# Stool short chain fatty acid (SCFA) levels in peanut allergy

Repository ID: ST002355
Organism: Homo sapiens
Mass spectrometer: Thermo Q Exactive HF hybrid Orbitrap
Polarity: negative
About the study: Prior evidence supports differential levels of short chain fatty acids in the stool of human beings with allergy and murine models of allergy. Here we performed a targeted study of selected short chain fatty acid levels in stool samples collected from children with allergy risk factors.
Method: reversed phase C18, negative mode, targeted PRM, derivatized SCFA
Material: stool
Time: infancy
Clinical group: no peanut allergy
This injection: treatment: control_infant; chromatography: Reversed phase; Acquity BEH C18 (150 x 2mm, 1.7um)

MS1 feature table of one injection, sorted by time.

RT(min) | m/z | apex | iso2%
10.30 | 165.8936 | 4.9e3 | -
10.30 | 184.8950 | 4.7e3 | -
10.30 | 361.2023 | 4.5e3 | -
10.30 | 218.9049 | 4.4e3 | -
10.30 | 332.9558 | 4.2e3 | -
10.30 | 207.8776 | 3.7e3 | -
10.30 | 380.1597 | 3.6e3 | -
10.31 | 355.1118 | 9.2e3 | -
10.31 | 171.8308 | 5.4e3 | -
10.31 | 417.9252 | 4.5e3 | -
10.31 | 154.9319 | 3.7e3 | -
10.31 | 318.0923 | 1.5e4 | -
10.31 | 458.1434 | 9.1e3 | -
10.31 | 285.1708 | 5.8e3 | -
10.31 | 429.0665 | 5.0e3 | -
10.31 | 312.8363 | 3.8e3 | -
10.32 | 235.9901 | 9.2e3 | -
10.32 | 174.9964 | 5.8e3 | -
10.32 | 181.0157 | 4.3e3 | -
10.32 | 287.9127 | 4.1e3 | -
10.32 | 432.8655 | 3.8e3 | -
10.32 | 387.1148 | 3.8e3 | -
10.32 | 315.0737 | 1.6e4 | -
10.32 | 315.8332 | 4.1e3 | -
10.33 | 166.0501 | 1.3e4 | -
10.33 | 369.1206 | 7.0e3 | -
10.33 | 445.8317 | 4.4e3 | -
10.34 | 355.1950 | 2.3e4 | -
10.34 | 437.1080 | 6.0e3 | -
10.34 | 492.8057 | 4.1e3 | -
10.34 | 213.1492 | 1.1e4 | -
10.34 | 260.1041 | 8.0e3 | -
10.34 | 157.8712 | 6.4e3 | -
10.34 | 434.1314 | 3.9e3 | -
10.34 | 357.1378 | 1.4e4 | -
10.34 | 283.1011 | 4.5e3 | -
10.35 | 171.8311 | 6.2e3 | -
10.35 | 466.1542 | 4.4e3 | -
10.36 | 425.1640 | 8.3e3 | -
10.36 | 357.1555 | 4.3e3 | -
10.37 | 465.1508 | 1.8e4 | -
10.37 | 315.1603 | 5.2e3 | -
10.37 | 387.1348 | 5.1e3 | -
10.37 | 459.1342 | 4.6e3 | -
10.37 | 174.9967 | 4.3e3 | -
10.37 | 217.1442 | 4.1e3 | -
10.37 | 367.1363 | 4.1e3 | -
10.37 | 209.8334 | 3.8e3 | -
10.37 | 218.9340 | 3.6e3 | -
10.37 | 309.8701 | 4.2e3 | -
10.38 | 222.9154 | 4.3e3 | -
10.38 | 221.0816 | 3.9e3 | -
10.38 | 327.2178 | 3.7e3 | -
10.38 | 215.0510 | 1.6e4 | -
10.38 | 324.8589 | 4.5e3 | -
10.38 | 382.1309 | 4.1e3 | -
10.39 | 173.1176 | 1.6e4 | -
10.39 | 157.8713 | 5.1e3 | -
10.39 | 421.1717 | 4.6e3 | -
10.39 | 432.8654 | 3.9e3 | -
10.39 | 356.8879 | 3.7e3 | -
10.40 | 433.1280 | 1.7e4 | -
10.40 | 159.8930 | 4.3e3 | -
10.40 | 460.0864 | 4.2e3 | -
10.40 | 215.1649 | 6.1e3 | -
10.40 | 261.1889 | 5.2e3 | -
10.40 | 273.9234 | 4.2e3 | -
10.41 | 427.1110 | 5.7e3 | -
10.41 | 353.1430 | 4.1e3 | -
10.41 | 379.0799 | 1.1e4 | -
10.41 | 165.8936 | 4.2e3 | -
10.41 | 241.9135 | 3.9e3 | -
10.41 | 393.1356 | 4.8e3 | -
10.41 | 250.0469 | 4.5e3 | -
10.41 | 191.1071 | 3.9e3 | -
10.42 | 297.2442 | 6.0e3 | -
10.42 | 174.9964 | 6.0e3 | -
10.42 | 235.9904 | 9.3e3 | -
10.43 | 371.1900 | 5.7e3 | -
10.44 | 157.8714 | 5.7e3 | -
10.44 | 278.1877 | 4.3e3 | -
10.44 | 290.8987 | 3.7e3 | -
10.44 | 328.1837 | 3.6e3 | -
10.45 | 420.1681 | 2.1e4 | -
10.45 | 382.8616 | 4.7e3 | -
10.45 | 352.8723 | 4.0e3 | -
10.45 | 385.8737 | 3.6e3 | -
10.45 | 393.8497 | 4.2e3 | -
10.46 | 171.8311 | 5.5e3 | -
10.46 | 265.0307 | 4.0e3 | -
10.46 | 463.8962 | 3.7e3 | -
10.46 | 327.2178 | 3.6e3 | -
10.47 | 499.0834 | 5.6e3 | -
10.47 | 240.1261 | 4.5e3 | -
10.47 | 421.0673 | 4.3e3 | -
10.47 | 159.8930 | 3.8e3 | -
10.47 | 299.1864 | 8.2e3 | -
10.47 | 297.0614 | 4.4e3 | -
10.47 | 221.0816 | 7.4e3 | -
10.47 | 385.0904 | 5.0e3 | -
10.48 | 235.8609 | 9.1e3 | -
10.48 | 210.9832 | 3.7e3 | -
10.48 | 319.1552 | 7.1e3 | -
10.48 | 448.1137 | 4.3e3 | -
10.48 | 417.9252 | 4.1e3 | -
10.48 | 229.9007 | 4.0e3 | -
10.49 | 171.8311 | 4.7e3 | -
10.49 | 166.0137 | 3.7e3 | -
10.49 | 471.2423 | 1.7e4 | -
10.49 | 447.1272 | 8.8e3 | -
10.49 | 345.1714 | 3.6e3 | -
10.50 | 454.8499 | 3.8e3 | -
10.51 | 366.8750 | 4.1e3 | -
10.51 | 385.1693 | 4.0e3 | -
10.51 | 157.8713 | 5.0e3 | -
10.51 | 171.8308 | 4.7e3 | -
10.52 | 299.1289 | 4.4e3 | -
10.52 | 230.7661 | 5.5e3 | -
10.52 | 297.2438 | 4.2e3 | -
10.52 | 287.2230 | 4.1e3 | -
10.52 | 213.0553 | 4.1e3 | -
10.52 | 183.9125 | 3.7e3 | -
10.52 | 253.1445 | 3.8e3 | -
10.53 | 196.9463 | 1.1e4 | -
10.53 | 157.8711 | 5.3e3 | -
10.53 | 277.9065 | 3.8e3 | -
10.53 | 160.9145 | 3.6e3 | -
10.54 | 371.1899 | 7.3e3 | -
10.54 | 254.9056 | 4.5e3 | -
10.54 | 337.8888 | 3.8e3 | -
10.54 | 318.9521 | 3.6e3 | -
10.54 | 359.1714 | 3.6e3 | -
10.54 | 369.1378 | 8.1e3 | -
10.55 | 191.1071 | 3.8e3 | -
10.56 | 289.1059 | 1.2e4 | -
10.56 | 171.8310 | 5.7e3 | -
10.56 | 261.1888 | 5.0e3 | -
10.56 | 235.8636 | 4.9e3 | -
10.56 | 235.9899 | 9.2e3 | -
10.56 | 221.1181 | 7.9e3 | -
10.56 | 174.9962 | 5.6e3 | -
10.56 | 343.1586 | 4.0e3 | -
10.57 | 393.1355 | 6.5e3 | -
10.57 | 357.0934 | 5.4e3 | -
10.57 | 393.8494 | 4.2e3 | -
10.57 | 201.9319 | 3.9e3 | -
10.57 | 445.8317 | 3.6e3 | -
10.57 | 236.1038 | 3.6e3 | -
10.58 | 449.1231 | 6.7e3 | -
10.58 | 385.8739 | 4.0e3 | -
10.58 | 168.8354 | 3.7e3 | -
10.58 | 371.1067 | 4.1e3 | -
10.60 | 157.8714 | 5.3e3 | -
10.60 | 248.0799 | 3.8e3 | -
10.61 | 150.9335 | 4.7e3 | -
10.61 | 312.8363 | 3.7e3 | -
10.62 | 171.8310 | 7.7e3 | -
10.62 | 327.8593 | 3.9e3 | -
10.62 | 174.9256 | 4.3e3 | -
10.62 | 387.1147 | 3.9e3 | -
10.62 | 250.1197 | 1.2e4 | -
10.62 | 235.8615 | 9.3e3 | -
10.62 | 290.1974 | 5.2e3 | -
10.62 | 458.8618 | 4.1e3 | -
10.63 | 419.1116 | 6.6e3 | -
10.63 | 257.8567 | 4.0e3 | -
10.63 | 453.2861 | 1.1e4 | -
10.63 | 495.3178 | 1.1e4 | -
10.63 | 196.9464 | 1.1e4 | -
10.63 | 341.0950 | 4.5e3 | -
10.63 | 318.9522 | 3.6e3 | -
10.65 | 187.1333 | 3.7e3 | -
10.65 | 496.3212 | 3.6e3 | -
10.65 | 243.1600 | 1.6e4 | -
10.65 | 351.0886 | 1.4e4 | -
10.65 | 235.9908 | 8.9e3 | -
10.65 | 297.0473 | 7.2e3 | -
10.65 | 315.0580 | 5.9e3 | -
10.65 | 397.2232 | 5.6e3 | -
10.65 | 174.9967 | 5.3e3 | -
10.65 | 150.9819 | 4.7e3 | -
10.65 | 228.9938 | 4.3e3 | -
10.66 | 157.8714 | 7.2e3 | -
10.66 | 285.0969 | 7.9e3 | -
10.67 | 171.8311 | 6.1e3 | -
10.67 | 339.1814 | 5.6e3 | -
10.67 | 180.8120 | 3.6e3 | -
10.67 | 280.0439 | 7.8e3 | -
10.67 | 360.0136 | 5.3e3 | -
10.68 | 263.1174 | 2.1e4 | -
10.68 | 311.1325 | 1.4e4 | -
10.68 | 330.1072 | 1.3e4 | -
10.68 | 380.0558 | 1.1e4 | -
10.68 | 475.0298 | 1.1e4 | -
10.68 | 234.1579 | 5.4e3 | -
10.68 | 234.7613 | 4.3e3 | -
10.68 | 387.1147 | 3.6e3 | -
10.68 | 449.1196 | 9.9e3 | -
10.68 | 230.7661 | 5.8e3 | -
10.68 | 407.0423 | 5.5e3 | -
